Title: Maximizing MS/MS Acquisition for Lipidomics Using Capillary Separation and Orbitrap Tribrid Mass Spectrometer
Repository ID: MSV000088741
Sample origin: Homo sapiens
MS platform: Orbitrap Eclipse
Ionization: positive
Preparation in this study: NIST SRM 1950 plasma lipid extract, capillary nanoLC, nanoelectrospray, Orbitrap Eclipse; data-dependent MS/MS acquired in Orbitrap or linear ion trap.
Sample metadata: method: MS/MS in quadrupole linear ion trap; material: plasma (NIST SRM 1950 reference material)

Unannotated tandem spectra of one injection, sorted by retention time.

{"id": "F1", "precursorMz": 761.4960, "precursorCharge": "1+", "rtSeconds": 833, "productMz": [184.021, 299.062, 300.059, 335.135, 360.000, 430.079, 431.843, 449.402, 468.952, 605.573], "rel": [7, 10, 8, 20, 7, 9, 9, 100, 8, 9]}

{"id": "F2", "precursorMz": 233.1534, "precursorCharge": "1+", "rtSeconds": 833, "productMz": [57.048, 95.063, 105.073, 107.061, 109.146, 121.141, 123.096, 159.046, 215.052, 218.091], "rel": [59, 43, 33, 34, 36, 31, 37, 36, 57, 100]}

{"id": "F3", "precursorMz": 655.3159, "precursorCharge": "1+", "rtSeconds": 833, "productMz": [283.101, 313.238, 368.994, 369.325, 437.188, 467.113, 487.180, 543.088, 599.279, 655.324], "rel": [8, 10, 14, 25, 23, 9, 17, 63, 100, 75]}

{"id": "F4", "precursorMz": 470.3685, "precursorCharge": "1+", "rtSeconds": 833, "productMz": [57.034, 71.016, 85.074, 87.010, 88.977, 133.129, 184.162, 215.207, 417.273, 453.478], "rel": [36, 42, 30, 33, 92, 100, 26, 35, 31, 31]}

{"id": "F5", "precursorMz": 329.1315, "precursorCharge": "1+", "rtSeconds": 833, "productMz": [97.033, 98.944, 164.956, 174.954, 187.127, 222.011, 240.072, 268.202, 272.997, 311.278], "rel": [10, 100, 41, 11, 13, 10, 8, 8, 10, 8]}

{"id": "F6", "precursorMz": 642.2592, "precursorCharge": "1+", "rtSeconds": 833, "productMz": [133.089, 134.986, 227.143, 494.883, 551.202, 568.417, 569.148, 607.172, 625.162, 625.470], "rel": [9, 7, 9, 7, 38, 8, 100, 12, 38, 20]}

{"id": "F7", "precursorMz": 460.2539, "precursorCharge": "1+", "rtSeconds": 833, "productMz": [119.028, 133.071, 148.967, 166.965, 216.080, 225.062, 239.108, 241.126, 242.114, 246.243], "rel": [100, 22, 20, 22, 21, 25, 25, 39, 29, 24]}

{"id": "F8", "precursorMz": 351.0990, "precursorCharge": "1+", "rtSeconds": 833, "productMz": [56.984, 71.093, 81.060, 85.086, 88.970, 99.045, 133.102, 138.044, 195.135, 335.353], "rel": [11, 10, 7, 12, 14, 100, 11, 16, 12, 9]}

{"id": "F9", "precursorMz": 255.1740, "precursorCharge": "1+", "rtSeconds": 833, "productMz": [57.005, 68.904, 70.999, 81.068, 88.104, 88.977, 119.105, 158.063, 199.054, 200.134], "rel": [12, 13, 12, 7, 15, 7, 100, 8, 7, 36]}

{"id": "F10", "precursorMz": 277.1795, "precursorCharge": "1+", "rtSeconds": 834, "productMz": [57.035, 58.022, 60.000, 160.007, 161.990, 165.957, 222.158, 231.122, 235.114, 236.195], "rel": [42, 16, 12, 11, 12, 11, 20, 10, 13, 100]}

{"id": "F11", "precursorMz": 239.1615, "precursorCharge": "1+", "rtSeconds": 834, "productMz": [57.003, 91.100, 119.087, 221.147], "rel": [2, 24, 100, 4]}

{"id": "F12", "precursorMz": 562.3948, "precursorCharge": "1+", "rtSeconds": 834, "productMz": [89.030, 118.985, 121.082, 132.991, 177.091, 219.231, 263.195, 447.154, 545.284, 562.393], "rel": [72, 21, 18, 100, 35, 24, 57, 25, 25, 31]}

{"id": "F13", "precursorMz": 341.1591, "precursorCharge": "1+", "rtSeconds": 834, "productMz": [54.942, 56.916, 72.981, 81.052, 91.094, 99.063, 228.961, 285.138, 323.160, 325.067], "rel": [15, 9, 44, 10, 70, 100, 10, 21, 10, 23]}

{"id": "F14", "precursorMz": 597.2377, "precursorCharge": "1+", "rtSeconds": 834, "productMz": [337.029, 352.993, 429.071, 485.151, 541.193], "rel": [2, 9, 4, 31, 100]}

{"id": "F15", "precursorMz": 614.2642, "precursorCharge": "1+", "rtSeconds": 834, "productMz": [353.164, 485.182, 541.234, 597.254, 597.827], "rel": [2, 14, 100, 67, 3]}

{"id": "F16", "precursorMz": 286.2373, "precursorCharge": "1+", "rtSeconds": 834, "productMz": [56.963, 83.096, 85.042, 86.039, 95.023, 135.023, 153.047, 200.978, 251.152, 268.300], "rel": [85, 36, 46, 27, 41, 39, 30, 100, 73, 81]}

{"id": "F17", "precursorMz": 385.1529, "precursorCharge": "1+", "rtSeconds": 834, "productMz": [91.080, 148.995, 223.018, 224.984, 227.117, 240.916, 299.045, 300.975, 331.185, 369.142], "rel": [34, 28, 42, 52, 100, 29, 26, 27, 60, 36]}

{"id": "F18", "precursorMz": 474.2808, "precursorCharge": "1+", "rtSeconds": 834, "productMz": [57.038, 88.971, 119.071, 122.095, 123.132, 125.074, 133.007, 263.101, 359.092, 457.296], "rel": [36, 42, 69, 34, 100, 43, 73, 57, 71, 43]}

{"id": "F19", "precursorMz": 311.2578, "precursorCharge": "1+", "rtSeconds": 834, "productMz": [56.999, 73.013, 108.987, 123.066, 199.041, 221.099, 224.996, 238.946, 255.015, 293.235], "rel": [14, 16, 8, 8, 8, 66, 36, 100, 12, 10]}

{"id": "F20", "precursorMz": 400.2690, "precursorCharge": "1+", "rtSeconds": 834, "productMz": [55.020, 56.983, 88.093, 101.072, 119.086, 199.081, 249.126, 277.226, 365.219, 400.266], "rel": [19, 35, 59, 22, 42, 27, 22, 27, 18, 100]}

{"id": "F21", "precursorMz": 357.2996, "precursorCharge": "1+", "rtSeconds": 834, "productMz": [73.030, 91.120, 109.057, 120.988, 123.091, 135.027, 142.938, 247.144, 286.913, 339.186], "rel": [67, 75, 53, 39, 56, 50, 49, 47, 100, 43]}

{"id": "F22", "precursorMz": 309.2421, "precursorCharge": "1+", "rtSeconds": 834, "productMz": [56.953, 58.999, 68.989, 95.111, 117.078, 123.099, 134.973, 151.063, 207.076, 291.203], "rel": [39, 100, 13, 15, 16, 45, 11, 13, 13, 16]}

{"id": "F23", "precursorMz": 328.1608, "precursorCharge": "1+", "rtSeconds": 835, "productMz": [56.973, 71.063, 83.111, 85.008, 91.023, 98.969, 202.186, 221.122, 224.982, 239.017], "rel": [14, 11, 9, 12, 13, 26, 12, 68, 35, 100]}

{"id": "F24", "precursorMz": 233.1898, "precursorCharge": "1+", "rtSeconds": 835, "productMz": [56.957, 58.937, 106.944, 123.003, 135.150, 149.131, 177.115, 191.166, 215.060, 218.075], "rel": [77, 30, 31, 34, 41, 42, 43, 39, 41, 100]}

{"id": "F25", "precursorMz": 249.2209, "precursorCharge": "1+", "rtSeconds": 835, "productMz": [56.956, 95.094, 105.116, 118.059, 121.046, 133.079, 137.091, 147.062, 161.026, 193.084], "rel": [38, 5, 8, 13, 6, 9, 21, 5, 22, 100]}

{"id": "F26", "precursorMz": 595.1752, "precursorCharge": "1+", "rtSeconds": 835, "productMz": [120.976, 132.899, 196.990, 213.014, 377.204, 409.061, 409.446, 501.273, 535.122, 577.254], "rel": [33, 19, 15, 68, 15, 100, 14, 20, 18, 29]}

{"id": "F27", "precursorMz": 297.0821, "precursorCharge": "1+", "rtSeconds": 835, "productMz": [56.994, 73.010, 81.097, 98.941, 132.975, 134.076, 225.952, 227.028, 228.109, 283.988], "rel": [68, 68, 71, 63, 70, 89, 79, 100, 99, 84]}

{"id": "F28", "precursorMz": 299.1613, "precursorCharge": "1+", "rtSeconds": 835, "productMz": [54.940, 56.995, 80.989, 83.039, 95.098, 109.150, 211.170, 253.153, 281.071, 282.979], "rel": [25, 57, 26, 35, 34, 26, 37, 70, 100, 32]}

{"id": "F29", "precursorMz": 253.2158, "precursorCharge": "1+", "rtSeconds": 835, "productMz": [54.985, 56.994, 69.038, 81.064, 95.084, 98.958, 109.134, 123.111, 141.071, 197.124], "rel": [31, 100, 52, 64, 80, 35, 48, 30, 33, 55]}

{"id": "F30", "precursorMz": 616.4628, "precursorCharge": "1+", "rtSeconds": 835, "productMz": [71.102, 85.119, 89.064, 133.108, 177.105, 273.233, 459.318, 543.274, 598.280, 599.319], "rel": [24, 28, 100, 80, 26, 9, 9, 15, 9, 21]}

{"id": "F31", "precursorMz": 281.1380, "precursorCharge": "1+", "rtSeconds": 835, "productMz": [56.937, 69.013, 72.973, 81.039, 95.089, 109.081, 123.094, 135.099, 151.062, 267.036], "rel": [73, 64, 52, 53, 57, 44, 43, 100, 55, 67]}

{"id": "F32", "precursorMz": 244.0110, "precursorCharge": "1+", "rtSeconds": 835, "productMz": [54.977, 56.961, 73.014, 83.093, 84.964, 112.040, 159.927, 187.963, 216.072, 226.285], "rel": [84, 10, 31, 100, 13, 14, 38, 16, 16, 11]}

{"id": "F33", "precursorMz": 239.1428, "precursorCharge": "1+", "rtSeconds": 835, "productMz": [56.994, 58.011, 72.971, 91.016, 92.067, 95.055, 119.111, 120.056, 157.883, 222.045], "rel": [3, 5, 3, 23, 20, 3, 94, 100, 3, 7]}

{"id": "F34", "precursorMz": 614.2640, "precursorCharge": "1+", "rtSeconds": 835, "productMz": [118.927, 200.049, 285.172, 485.070, 486.015, 501.019, 541.217, 542.192, 597.349, 598.238], "rel": [3, 3, 3, 5, 11, 4, 14, 100, 8, 87]}

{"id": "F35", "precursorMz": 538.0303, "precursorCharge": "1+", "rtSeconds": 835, "productMz": [149.030, 283.135, 298.881, 299.267, 300.151, 300.953, 389.049, 417.085, 456.838, 476.839], "rel": [31, 32, 42, 63, 42, 100, 39, 76, 30, 34]}

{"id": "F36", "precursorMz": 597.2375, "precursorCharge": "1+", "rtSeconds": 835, "productMz": [119.117, 123.059, 353.060, 485.107, 485.764, 486.085, 486.395, 541.180, 542.186, 580.485], "rel": [3, 3, 5, 12, 4, 20, 20, 19, 100, 4]}

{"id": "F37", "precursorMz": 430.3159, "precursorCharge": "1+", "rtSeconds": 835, "productMz": [89.106, 119.071, 121.052, 123.138, 133.041, 165.034, 216.155, 315.214, 359.978, 413.089], "rel": [16, 23, 17, 27, 48, 18, 100, 32, 51, 15]}

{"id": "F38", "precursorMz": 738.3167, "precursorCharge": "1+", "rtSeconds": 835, "productMz": [88.112, 142.101, 184.121, 291.161, 371.223, 429.352, 451.360, 541.056, 596.948, 597.344], "rel": [17, 100, 5, 2, 3, 3, 3, 9, 3, 6]}

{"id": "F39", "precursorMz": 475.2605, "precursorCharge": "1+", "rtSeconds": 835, "productMz": [89.062, 118.987, 133.035, 307.099, 345.043, 360.190, 363.098, 401.194, 419.235, 457.229], "rel": [8, 8, 10, 9, 20, 11, 36, 41, 100, 12]}

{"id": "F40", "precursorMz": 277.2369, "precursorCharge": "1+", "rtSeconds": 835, "productMz": [56.982, 159.051, 161.054, 165.019, 175.093, 177.061, 179.054, 217.241, 221.068, 235.110], "rel": [41, 16, 23, 19, 7, 9, 14, 6, 23, 100]}

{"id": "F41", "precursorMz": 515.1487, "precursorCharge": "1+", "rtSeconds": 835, "productMz": [100.069, 101.116, 121.124, 123.128, 239.068, 241.120, 344.951, 373.676, 421.066, 497.323], "rel": [64, 28, 48, 57, 33, 77, 52, 31, 46, 100]}

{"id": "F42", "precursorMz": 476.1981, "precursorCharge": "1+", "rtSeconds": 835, "productMz": [102.076, 123.062, 202.007, 228.136, 241.149, 284.159, 334.843, 371.991, 379.083, 385.188], "rel": [32, 55, 100, 29, 37, 33, 27, 23, 24, 26]}

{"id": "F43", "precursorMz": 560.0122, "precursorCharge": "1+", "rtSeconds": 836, "productMz": [133.078, 183.050, 184.089, 216.233, 334.828, 356.087, 365.177, 462.297, 493.492, 543.435], "rel": [75, 67, 61, 80, 100, 79, 64, 66, 56, 70]}

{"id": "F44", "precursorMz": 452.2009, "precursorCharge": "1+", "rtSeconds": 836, "productMz": [98.986, 119.069, 123.086, 133.009, 138.956, 197.112, 354.207, 357.122, 434.295, 435.079], "rel": [11, 100, 13, 7, 8, 14, 7, 7, 9, 8]}

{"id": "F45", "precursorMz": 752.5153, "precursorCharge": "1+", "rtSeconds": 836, "productMz": [89.020, 121.110, 133.059, 177.056, 217.269, 270.190, 277.134, 648.061, 713.349, 734.310], "rel": [100, 51, 84, 35, 38, 41, 77, 38, 39, 59]}

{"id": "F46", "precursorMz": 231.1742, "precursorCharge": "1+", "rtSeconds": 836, "productMz": [56.964, 104.988, 107.066, 119.150, 131.152, 133.060, 135.081, 147.064, 161.047, 175.047], "rel": [39, 38, 28, 16, 15, 23, 15, 23, 100, 32]}

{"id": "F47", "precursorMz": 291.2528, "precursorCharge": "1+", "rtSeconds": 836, "productMz": [56.934, 85.013, 89.001, 95.002, 105.012, 121.007, 123.064, 196.996, 255.172, 273.249], "rel": [68, 66, 42, 33, 27, 100, 47, 37, 50, 54]}

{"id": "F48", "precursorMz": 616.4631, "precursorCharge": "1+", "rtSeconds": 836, "productMz": [70.966, 83.055, 87.049, 89.010, 133.079, 134.031, 177.067, 250.847, 326.983, 600.406], "rel": [40, 21, 18, 100, 62, 15, 37, 20, 18, 23]}

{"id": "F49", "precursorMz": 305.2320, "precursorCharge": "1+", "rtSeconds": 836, "productMz": [81.095, 95.104, 109.035, 123.077, 135.107, 164.019, 165.080, 199.226, 259.055, 287.057], "rel": [7, 7, 5, 6, 7, 100, 90, 52, 6, 6]}

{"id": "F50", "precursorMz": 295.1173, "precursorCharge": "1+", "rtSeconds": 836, "productMz": [57.031, 73.094, 91.013, 123.051, 133.081, 221.071, 225.016, 226.995, 249.107, 277.150], "rel": [17, 25, 24, 6, 7, 9, 100, 16, 7, 7]}

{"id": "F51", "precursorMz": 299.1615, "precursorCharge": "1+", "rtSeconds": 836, "productMz": [56.946, 57.971, 80.945, 82.939, 86.109, 104.033, 123.133, 202.187, 216.196, 282.160], "rel": [46, 18, 27, 17, 100, 34, 60, 25, 29, 49]}

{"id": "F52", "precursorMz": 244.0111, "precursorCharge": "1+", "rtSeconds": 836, "productMz": [54.959, 68.951, 72.928, 83.044, 97.000, 115.083, 162.145, 217.921, 218.234, 228.115], "rel": [13, 44, 10, 15, 10, 100, 22, 14, 10, 12]}

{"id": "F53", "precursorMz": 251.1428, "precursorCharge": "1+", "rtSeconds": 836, "productMz": [57.000, 58.908, 95.014, 98.931, 105.063, 121.107, 133.086, 135.098, 149.020, 233.130], "rel": [25, 100, 17, 23, 11, 10, 23, 10, 30, 22]}

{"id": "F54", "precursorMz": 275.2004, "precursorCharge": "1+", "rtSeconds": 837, "productMz": [56.945, 85.058, 95.078, 105.067, 120.979, 187.111, 197.077, 201.232, 256.987, 257.324], "rel": [2, 5, 7, 100, 2, 2, 52, 3, 4, 5]}

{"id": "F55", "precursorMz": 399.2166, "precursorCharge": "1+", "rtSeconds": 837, "productMz": [54.973, 56.949, 71.074, 82.974, 101.113, 119.108, 143.003, 199.062, 213.003, 299.193], "rel": [28, 61, 21, 43, 49, 86, 20, 100, 27, 37]}

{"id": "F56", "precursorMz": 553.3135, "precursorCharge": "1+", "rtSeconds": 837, "productMz": [222.127, 223.099, 224.023, 225.076, 227.006, 239.049, 240.126, 241.004, 242.044, 335.127], "rel": [5, 6, 6, 9, 7, 8, 11, 17, 4, 100]}

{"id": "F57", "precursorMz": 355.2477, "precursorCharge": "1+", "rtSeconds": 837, "productMz": [56.929, 73.022, 90.998, 119.016, 249.159, 268.935, 281.113, 285.070, 299.112, 337.309], "rel": [25, 66, 62, 28, 15, 13, 11, 100, 12, 10]}

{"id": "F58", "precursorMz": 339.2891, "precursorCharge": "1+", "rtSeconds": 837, "productMz": [56.991, 66.940, 85.106, 113.000, 165.025, 227.086, 239.115, 277.144, 283.130, 321.206], "rel": [32, 26, 24, 23, 35, 32, 31, 30, 100, 33]}

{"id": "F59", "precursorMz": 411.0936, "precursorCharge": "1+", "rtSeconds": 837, "productMz": [95.123, 111.046, 133.081, 196.971, 240.949, 327.056, 355.278, 358.326, 375.215, 393.205], "rel": [47, 29, 100, 99, 100, 46, 27, 24, 26, 24]}

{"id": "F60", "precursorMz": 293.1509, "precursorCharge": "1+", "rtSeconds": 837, "productMz": [56.896, 81.023, 101.068, 123.077, 148.946, 197.087, 275.151], "rel": [3, 3, 9, 100, 7, 11, 2]}

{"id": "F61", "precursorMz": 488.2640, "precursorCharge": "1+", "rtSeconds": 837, "productMz": [74.043, 119.027, 121.072, 123.073, 127.012, 132.968, 135.025, 165.000, 326.989, 341.024], "rel": [55, 100, 10, 15, 12, 9, 23, 8, 15, 9]}

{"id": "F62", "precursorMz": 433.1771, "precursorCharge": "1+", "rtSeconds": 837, "productMz": [98.998, 119.045, 120.046, 135.049, 136.055, 210.955], "rel": [7, 100, 19, 13, 6, 2]}

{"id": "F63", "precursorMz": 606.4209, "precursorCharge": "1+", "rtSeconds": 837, "productMz": [87.032, 89.076, 133.052, 165.043, 176.976, 219.209, 263.216, 491.285, 588.122, 589.253], "rel": [29, 95, 100, 18, 18, 50, 91, 14, 13, 31]}

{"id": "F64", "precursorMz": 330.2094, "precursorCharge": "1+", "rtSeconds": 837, "productMz": [90.988, 97.052, 98.999, 123.063, 137.108, 148.960, 165.062, 188.068, 201.095, 241.210], "rel": [100, 6, 9, 6, 9, 63, 6, 7, 11, 6]}

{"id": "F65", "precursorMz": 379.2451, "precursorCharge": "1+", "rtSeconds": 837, "productMz": [56.890, 71.072, 83.070, 89.055, 95.015, 133.043, 232.094, 319.226, 337.131, 361.298], "rel": [54, 34, 22, 100, 21, 50, 21, 55, 20, 46]}

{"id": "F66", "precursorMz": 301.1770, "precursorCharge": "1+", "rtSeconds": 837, "productMz": [56.942, 133.141, 135.065, 173.095, 187.129, 241.188, 241.996, 255.097, 271.204, 283.251], "rel": [54, 58, 36, 33, 37, 35, 67, 44, 59, 100]}

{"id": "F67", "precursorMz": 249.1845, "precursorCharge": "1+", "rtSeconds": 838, "productMz": [57.030, 58.944, 80.973, 95.001, 101.004, 162.011, 193.217, 194.003, 222.135, 232.136], "rel": [100, 49, 53, 44, 60, 49, 51, 91, 46, 56]}

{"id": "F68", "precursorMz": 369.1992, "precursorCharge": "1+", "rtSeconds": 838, "productMz": [72.971, 91.055, 148.954, 166.950, 225.007, 281.075, 283.046, 299.036, 313.145, 327.084], "rel": [7, 7, 92, 81, 8, 23, 8, 100, 8, 33]}

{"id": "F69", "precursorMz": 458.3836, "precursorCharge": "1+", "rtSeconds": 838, "productMz": [71.037, 118.989, 123.107, 127.087, 152.092, 181.013, 185.092, 203.140, 405.210, 441.291], "rel": [14, 61, 15, 100, 13, 34, 15, 45, 16, 15]}

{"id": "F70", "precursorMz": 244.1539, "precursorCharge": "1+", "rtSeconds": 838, "productMz": [54.922, 72.948, 83.081, 84.921, 111.945, 132.039, 160.007, 188.021, 216.105, 226.189], "rel": [76, 26, 100, 9, 11, 8, 39, 10, 16, 11]}

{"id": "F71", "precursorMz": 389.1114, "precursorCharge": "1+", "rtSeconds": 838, "productMz": [102.069, 123.087, 147.011, 167.003, 202.096, 222.982, 225.096, 284.787, 299.060, 371.261], "rel": [28, 31, 48, 37, 68, 100, 62, 37, 68, 26]}

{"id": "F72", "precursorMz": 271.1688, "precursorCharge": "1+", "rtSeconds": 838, "productMz": [57.022, 68.943, 70.954, 81.021, 83.015, 95.078, 97.019, 109.102, 123.138, 253.142], "rel": [100, 61, 51, 75, 42, 85, 46, 64, 54, 47]}

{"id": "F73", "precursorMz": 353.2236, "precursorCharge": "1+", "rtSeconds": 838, "productMz": [56.933, 81.056, 83.086, 98.971, 100.075, 133.083, 279.317, 295.211, 297.052, 335.266], "rel": [13, 15, 17, 18, 16, 12, 12, 30, 100, 33]}

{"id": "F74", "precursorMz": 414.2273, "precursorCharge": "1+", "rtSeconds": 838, "productMz": [85.010, 111.020, 119.140, 123.103, 133.034, 135.088, 142.052, 247.147, 302.059, 414.231], "rel": [19, 13, 97, 14, 36, 17, 11, 17, 10, 100]}

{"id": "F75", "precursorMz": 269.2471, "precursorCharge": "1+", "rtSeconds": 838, "productMz": [54.977, 56.947, 68.959, 71.001, 87.969, 99.090, 100.105, 123.076, 158.167, 228.203], "rel": [36, 20, 14, 17, 18, 100, 61, 14, 22, 13]}

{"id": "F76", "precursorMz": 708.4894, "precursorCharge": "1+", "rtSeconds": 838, "productMz": [88.984, 120.992, 123.053, 133.044, 177.079, 221.146, 232.882, 277.055, 321.040, 690.283], "rel": [100, 26, 25, 98, 30, 21, 20, 41, 27, 25]}

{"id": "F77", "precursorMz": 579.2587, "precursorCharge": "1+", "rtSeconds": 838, "productMz": [111.101, 118.945, 133.119, 243.221, 279.178, 357.090, 361.088, 411.251, 505.286, 561.304], "rel": [3, 10, 100, 4, 9, 3, 7, 9, 2, 2]}

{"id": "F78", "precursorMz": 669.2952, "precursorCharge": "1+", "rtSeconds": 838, "productMz": [83.006, 180.916, 227.016, 283.081, 313.190, 369.148, 539.298, 595.281, 613.243, 651.273], "rel": [25, 23, 17, 24, 41, 100, 25, 47, 59, 72]}

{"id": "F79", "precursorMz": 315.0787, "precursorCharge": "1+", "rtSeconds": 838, "productMz": [54.919, 91.044, 92.016, 133.095, 139.050, 149.023, 149.981, 151.003, 187.113, 203.122], "rel": [23, 100, 59, 23, 37, 41, 28, 27, 25, 35]}

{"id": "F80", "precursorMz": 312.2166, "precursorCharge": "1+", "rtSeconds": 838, "productMz": [57.001, 72.951, 74.018, 221.104, 222.008, 224.957, 226.149, 239.221, 240.056, 312.213], "rel": [41, 18, 16, 42, 69, 22, 23, 19, 73, 100]}

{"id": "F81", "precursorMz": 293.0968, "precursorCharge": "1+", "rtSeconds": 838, "productMz": [57.048, 101.091, 109.099, 123.002, 149.012, 197.087, 237.122], "rel": [3, 11, 2, 100, 7, 13, 2]}

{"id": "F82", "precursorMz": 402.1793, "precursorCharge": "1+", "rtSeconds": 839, "productMz": [99.034, 100.054, 221.070, 222.045, 225.051, 225.964, 239.040, 239.930, 295.130, 296.079], "rel": [84, 45, 34, 65, 87, 100, 48, 60, 40, 92]}

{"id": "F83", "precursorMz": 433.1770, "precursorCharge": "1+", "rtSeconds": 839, "productMz": [56.945, 85.095, 89.018, 119.132, 120.126, 121.094, 133.093, 135.154, 136.064, 416.175], "rel": [5, 6, 6, 100, 58, 8, 5, 14, 6, 4]}

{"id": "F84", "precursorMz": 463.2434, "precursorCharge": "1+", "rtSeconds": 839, "productMz": [72.986, 91.003, 299.097, 341.924, 354.178, 355.141, 358.942, 360.053, 430.121, 445.295], "rel": [10, 12, 21, 21, 28, 24, 25, 100, 40, 9]}

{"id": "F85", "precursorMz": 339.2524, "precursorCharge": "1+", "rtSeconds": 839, "productMz": [56.969, 66.973, 83.034, 85.112, 95.128, 97.121, 227.108, 277.081, 283.242, 321.205], "rel": [27, 27, 20, 17, 22, 17, 32, 19, 100, 29]}

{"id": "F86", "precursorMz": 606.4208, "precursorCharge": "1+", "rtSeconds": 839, "productMz": [87.055, 88.971, 133.104, 148.943, 177.057, 225.141, 238.916, 239.230, 264.200, 590.395], "rel": [40, 90, 64, 42, 54, 100, 96, 78, 51, 53]}

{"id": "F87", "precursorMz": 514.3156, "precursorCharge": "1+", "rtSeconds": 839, "productMz": [82.985, 100.067, 104.106, 184.020, 310.330, 392.088, 455.237, 461.319, 496.089, 496.525], "rel": [6, 100, 10, 6, 29, 8, 7, 7, 9, 8]}

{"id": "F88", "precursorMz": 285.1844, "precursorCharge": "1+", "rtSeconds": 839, "productMz": [56.983, 87.956, 95.022, 99.028, 109.049, 160.024, 215.976, 225.223, 267.087, 268.900], "rel": [100, 54, 89, 87, 60, 96, 55, 65, 65, 78]}

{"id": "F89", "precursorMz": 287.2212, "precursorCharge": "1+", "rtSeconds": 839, "productMz": [56.943, 85.086, 99.084, 111.033, 160.993, 175.048, 231.086, 241.114, 259.107, 269.290], "rel": [48, 35, 82, 57, 34, 35, 40, 45, 38, 100]}

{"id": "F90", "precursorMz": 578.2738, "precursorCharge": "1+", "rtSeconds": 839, "productMz": [111.023, 119.013, 128.975, 133.127, 156.884, 173.014, 184.223, 240.977, 279.113, 281.219], "rel": [14, 100, 12, 60, 18, 11, 11, 14, 27, 10]}

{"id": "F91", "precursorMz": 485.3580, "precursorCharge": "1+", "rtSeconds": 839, "productMz": [85.040, 89.029, 102.047, 133.060, 134.024, 184.171, 202.024, 285.242, 429.036, 468.314], "rel": [45, 92, 64, 100, 34, 78, 47, 36, 47, 43]}

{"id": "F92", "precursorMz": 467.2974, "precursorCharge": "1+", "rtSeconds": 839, "productMz": [70.933, 83.007, 89.021, 123.108, 133.070, 241.163, 394.003, 407.156, 411.100, 431.768], "rel": [22, 18, 66, 18, 100, 21, 15, 23, 23, 17]}

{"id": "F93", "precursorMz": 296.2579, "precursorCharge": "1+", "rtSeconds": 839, "productMz": [56.992, 58.968, 73.009, 74.038, 87.090, 90.887, 92.076, 225.045, 226.051, 227.963], "rel": [20, 9, 22, 9, 12, 24, 11, 47, 100, 18]}

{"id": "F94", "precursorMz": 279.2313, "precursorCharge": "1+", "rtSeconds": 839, "productMz": [56.953, 57.949, 69.053, 80.927, 101.120, 123.089, 149.071, 149.985, 176.075, 245.235], "rel": [20, 7, 4, 5, 5, 6, 100, 87, 4, 5]}

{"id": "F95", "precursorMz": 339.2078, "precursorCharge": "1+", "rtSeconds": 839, "productMz": [56.968, 67.006, 80.994, 135.134, 149.088, 210.198, 259.215, 284.116, 322.344, 323.098], "rel": [65, 42, 32, 33, 32, 32, 35, 100, 82, 75]}

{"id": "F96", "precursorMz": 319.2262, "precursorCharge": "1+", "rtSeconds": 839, "productMz": [95.124, 99.009, 121.033, 123.042, 165.032, 258.961, 271.264, 273.157, 301.112, 319.223], "rel": [8, 11, 10, 7, 7, 6, 9, 12, 9, 100]}

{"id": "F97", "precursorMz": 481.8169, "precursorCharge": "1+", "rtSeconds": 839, "productMz": [115.109, 317.988, 321.831, 389.732, 404.958, 407.795, 416.141, 425.709, 439.931, 440.884], "rel": [50, 100, 53, 73, 58, 99, 76, 59, 69, 52]}

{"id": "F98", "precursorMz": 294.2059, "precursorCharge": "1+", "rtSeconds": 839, "productMz": [56.986, 73.052, 91.063, 123.051, 133.049, 193.045, 221.127, 224.991, 226.981, 277.147], "rel": [17, 25, 21, 6, 8, 6, 8, 100, 16, 7]}

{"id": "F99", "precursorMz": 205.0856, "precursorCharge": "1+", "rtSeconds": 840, "productMz": [56.933, 88.016, 121.156, 121.839, 149.019, 150.030, 164.180, 164.971, 178.083, 188.075], "rel": [22, 23, 18, 15, 56, 98, 25, 100, 20, 43]}

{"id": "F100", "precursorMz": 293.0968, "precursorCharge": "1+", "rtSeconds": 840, "productMz": [56.962, 122.999, 124.092, 161.066, 164.909, 175.124, 198.025, 203.180, 221.123, 277.192], "rel": [27, 57, 39, 44, 14, 11, 7, 38, 100, 10]}

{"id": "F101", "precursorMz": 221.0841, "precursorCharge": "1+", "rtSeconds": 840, "productMz": [57.036, 72.972, 75.030, 91.043, 93.083, 95.072, 121.102, 148.946, 177.056, 209.012], "rel": [9, 12, 5, 13, 7, 5, 6, 100, 8, 6]}

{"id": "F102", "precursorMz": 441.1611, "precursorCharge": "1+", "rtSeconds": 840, "productMz": [56.912, 71.071, 89.111, 98.974, 119.023, 133.028, 181.057, 284.220, 315.162, 352.139], "rel": [10, 16, 21, 100, 87, 41, 15, 15, 11, 41]}

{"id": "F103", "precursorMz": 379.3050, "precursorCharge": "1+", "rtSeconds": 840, "productMz": [57.077, 71.065, 85.084, 89.019, 133.015, 232.129, 267.149, 319.180, 323.191, 361.112], "rel": [73, 65, 61, 100, 94, 31, 34, 72, 48, 35]}

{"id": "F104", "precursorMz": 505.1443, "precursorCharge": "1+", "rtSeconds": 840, "productMz": [121.081, 123.013, 124.053, 137.985, 149.125, 164.974, 166.091, 167.001, 411.218, 487.261], "rel": [100, 33, 11, 38, 11, 56, 17, 41, 62, 13]}

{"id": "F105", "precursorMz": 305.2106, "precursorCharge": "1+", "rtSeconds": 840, "productMz": [69.005, 81.094, 95.087, 111.091, 135.118, 163.922, 165.005, 199.139, 259.082, 287.224], "rel": [7, 8, 7, 6, 7, 85, 100, 20, 7, 11]}

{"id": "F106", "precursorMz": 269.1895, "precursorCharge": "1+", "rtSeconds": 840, "productMz": [54.909, 56.997, 69.074, 81.013, 83.046, 95.131, 97.068, 99.095, 109.074, 121.050], "rel": [32, 28, 24, 15, 18, 20, 12, 100, 23, 12]}

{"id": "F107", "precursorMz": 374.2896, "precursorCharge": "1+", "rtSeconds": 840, "productMz": [67.036, 85.069, 90.985, 95.072, 123.114, 129.026, 202.107, 209.110, 213.082, 356.139], "rel": [100, 87, 43, 53, 99, 42, 56, 47, 52, 43]}

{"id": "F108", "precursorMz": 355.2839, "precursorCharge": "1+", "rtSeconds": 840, "productMz": [56.969, 73.024, 83.004, 90.992, 95.068, 119.078, 123.133, 249.152, 285.033, 299.094], "rel": [20, 68, 10, 63, 13, 33, 12, 19, 100, 10]}

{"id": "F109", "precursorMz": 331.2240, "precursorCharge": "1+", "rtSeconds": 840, "productMz": [56.951, 91.037, 91.975, 95.057, 99.093, 108.026, 148.961, 229.162, 271.049, 313.281], "rel": [21, 55, 28, 19, 100, 43, 24, 25, 36, 22]}

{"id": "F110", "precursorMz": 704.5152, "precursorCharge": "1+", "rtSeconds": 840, "productMz": [70.986, 85.059, 88.979, 133.107, 141.075, 176.941, 184.060, 185.031, 308.090, 437.074], "rel": [22, 48, 95, 100, 26, 35, 19, 24, 14, 13]}

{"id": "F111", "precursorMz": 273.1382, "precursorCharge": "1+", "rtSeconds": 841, "productMz": [95.079, 107.011, 120.947, 167.098, 175.012, 180.048, 181.079, 199.190, 215.156, 255.075], "rel": [17, 17, 16, 22, 20, 33, 25, 21, 19, 100]}

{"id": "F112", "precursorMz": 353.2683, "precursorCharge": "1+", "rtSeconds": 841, "productMz": [57.024, 70.981, 83.105, 98.994, 109.071, 123.097, 133.080, 295.158, 297.167, 335.180], "rel": [24, 16, 13, 19, 12, 17, 16, 39, 100, 30]}

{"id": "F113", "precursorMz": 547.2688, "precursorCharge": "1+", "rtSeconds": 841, "productMz": [117.100, 119.114, 123.035, 133.103, 135.059, 149.011, 305.211, 329.143, 501.168, 529.236], "rel": [8, 100, 7, 27, 18, 8, 6, 10, 5, 7]}

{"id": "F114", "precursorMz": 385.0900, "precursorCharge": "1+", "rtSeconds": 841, "productMz": [72.967, 99.011, 102.115, 148.988, 167.005, 221.062, 225.065, 227.018, 239.026, 299.066], "rel": [15, 13, 19, 20, 16, 40, 100, 15, 49, 21]}

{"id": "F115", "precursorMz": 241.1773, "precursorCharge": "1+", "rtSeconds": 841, "productMz": [54.920, 56.978, 69.012, 83.006, 85.033, 95.071, 109.044, 120.118, 121.139, 223.092], "rel": [49, 100, 79, 62, 54, 100, 61, 48, 65, 48]}

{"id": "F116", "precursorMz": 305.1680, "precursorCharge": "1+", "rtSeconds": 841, "productMz": [81.041, 95.127, 109.048, 121.093, 135.062, 164.058, 165.046, 199.139, 259.150, 287.265], "rel": [13, 8, 7, 10, 8, 73, 100, 14, 9, 11]}

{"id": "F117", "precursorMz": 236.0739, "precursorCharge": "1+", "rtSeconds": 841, "productMz": [56.922, 57.978, 89.023, 95.036, 104.020, 105.021, 141.025, 179.095, 180.140, 218.979], "rel": [46, 11, 22, 43, 12, 10, 53, 15, 32, 100]}

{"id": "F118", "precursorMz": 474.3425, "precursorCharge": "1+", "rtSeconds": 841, "productMz": [56.984, 84.003, 89.109, 119.051, 121.066, 123.093, 133.088, 165.023, 359.236, 457.306], "rel": [50, 66, 68, 68, 48, 79, 98, 75, 100, 65]}
